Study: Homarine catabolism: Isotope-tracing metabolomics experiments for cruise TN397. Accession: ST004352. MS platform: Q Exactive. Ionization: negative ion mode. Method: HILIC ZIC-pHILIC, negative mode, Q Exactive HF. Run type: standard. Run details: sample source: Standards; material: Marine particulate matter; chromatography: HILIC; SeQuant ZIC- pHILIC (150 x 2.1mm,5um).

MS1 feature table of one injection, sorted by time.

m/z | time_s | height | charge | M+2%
230.1048 | 1163 | 6.8e4 | - | -
126.0664 | 1163 | 6.6e4 | - | -
119.0479 | 1163 | 5.0e4 | - | -
244.0843 | 1163 | 5.0e4 | - | -
108.0274 | 1163 | 4.6e4 | - | -
156.0407 | 1163 | 4.4e4 | - | -
207.9531 | 1164 | 5.2e4 | - | -
132.9834 | 1165 | 5.9e5 | - | -
61.0270 | 1165 | 8.8e4 | - | -
182.0468 | 1165 | 5.1e4 | - | -
126.0187 | 1165 | 5.0e4 | - | -
172.0705 | 1165 | 4.9e4 | - | -
134.0545 | 1165 | 4.2e4 | - | -
127.0503 | 1166 | 1.6e5 | - | -
164.0823 | 1166 | 1.1e5 | - | -
213.0893 | 1166 | 7.5e4 | - | -
112.0030 | 1166 | 4.4e4 | - | -
110.0353 | 1167 | 5.6e5 | 1 | -
73.0284 | 1167 | 2.2e5 | - | -
61.0175 | 1167 | 2.1e5 | - | -
162.0778 | 1167 | 9.1e4 | - | -
196.0625 | 1167 | 9.1e4 | - | -
199.0621 | 1167 | 7.9e4 | - | -
203.0572 | 1167 | 7.5e4 | - | -
158.0547 | 1167 | 6.2e4 | - | -
164.0652 | 1167 | 5.9e4 | - | -
215.0936 | 1167 | 5.4e4 | - | -
93.0003 | 1167 | 4.7e4 | - | -
77.0134 | 1167 | 4.3e4 | - | -
123.0554 | 1168 | 5.2e5 | - | -
61.9982 | 1168 | 1.2e5 | - | -
183.0672 | 1168 | 9.4e4 | - | -
155.0356 | 1168 | 8.4e4 | - | -
283.2647 | 1168 | 6.6e4 | - | -
162.0303 | 1168 | 6.1e4 | - | -
210.0593 | 1168 | 5.5e4 | - | -
237.0895 | 1168 | 5.3e4 | - | -
108.0193 | 1169 | 5.6e5 | - | -
61.0167 | 1169 | 5.2e5 | - | -
137.0460 | 1169 | 1.3e5 | - | -
228.0891 | 1169 | 1.1e5 | - | -
200.0939 | 1169 | 9.1e4 | - | -
229.0844 | 1169 | 7.6e4 | - | -
178.0729 | 1169 | 6.6e4 | - | -
155.0455 | 1169 | 6.5e4 | - | -
137.0712 | 1169 | 6.4e4 | - | -
121.0591 | 1169 | 5.9e4 | - | -
168.0772 | 1169 | 5.5e4 | - | -
241.0845 | 1169 | 5.5e4 | - | -
96.0318 | 1169 | 5.2e4 | - | -
215.0685 | 1169 | 5.0e4 | - | -
206.0681 | 1169 | 4.8e4 | - | -
194.9057 | 1169 | 4.8e4 | - | -
121.0033 | 1169 | 4.4e4 | - | -
246.0998 | 1169 | 4.3e4 | - | -
97.0397 | 1170 | 5.3e5 | - | -
65.9974 | 1170 | 4.6e5 | - | -
171.0671 | 1170 | 4.0e5 | - | -
177.0777 | 1170 | 2.7e5 | - | -
140.0457 | 1170 | 2.0e5 | - | -
190.0730 | 1170 | 1.5e5 | - | -
117.0199 | 1170 | 1.4e5 | - | -
158.0717 | 1170 | 8.5e4 | - | -
227.0679 | 1170 | 6.4e4 | - | -
185.0464 | 1170 | 6.1e4 | - | -
131.0435 | 1170 | 5.3e4 | - | -
69.0163 | 1170 | 5.1e4 | - | -
164.0571 | 1170 | 4.9e4 | - | -
218.1048 | 1170 | 4.4e4 | - | -
160.0703 | 1170 | 4.3e4 | - | -
93.0083 | 1171 | 5.9e5 | - | -
107.0434 | 1171 | 4.8e5 | - | -
61.0359 | 1171 | 1.2e5 | - | -
161.0826 | 1171 | 1.2e5 | - | -
185.0828 | 1171 | 1.1e5 | - | -
156.0560 | 1171 | 9.7e4 | - | -
148.0622 | 1171 | 6.9e4 | - | -
108.0323 | 1171 | 6.2e4 | - | -
167.0568 | 1171 | 5.8e4 | - | -
239.1055 | 1171 | 5.6e4 | - | -
112.0506 | 1171 | 5.1e4 | - | -
197.0575 | 1171 | 4.7e4 | - | -
122.0239 | 1171 | 4.6e4 | - | -
133.0592 | 1172 | 1.3e5 | - | -
226.0735 | 1172 | 6.3e4 | - | -
199.0735 | 1172 | 5.6e4 | - | -
163.0700 | 1172 | 5.1e4 | - | -
157.1227 | 1173 | 9.6e4 | - | -
208.9497 | 1173 | 7.1e4 | - | -
61.0368 | 1173 | 5.4e4 | - | -
214.0800 | 1175 | 6.2e4 | - | -
149.9619 | 1175 | 5.0e4 | - | -
182.0565 | 1176 | 6.1e4 | - | -
61.0061 | 1176 | 4.8e4 | - | -
256.9469 | 1176 | 4.5e4 | - | -
96.0318 | 1176 | 4.4e4 | - | -
61.0175 | 1178 | 2.5e5 | - | -
149.0826 | 1179 | 4.5e4 | - | -
61.0167 | 1181 | 4.4e5 | - | -
173.1038 | 1181 | 3.0e5 | - | -
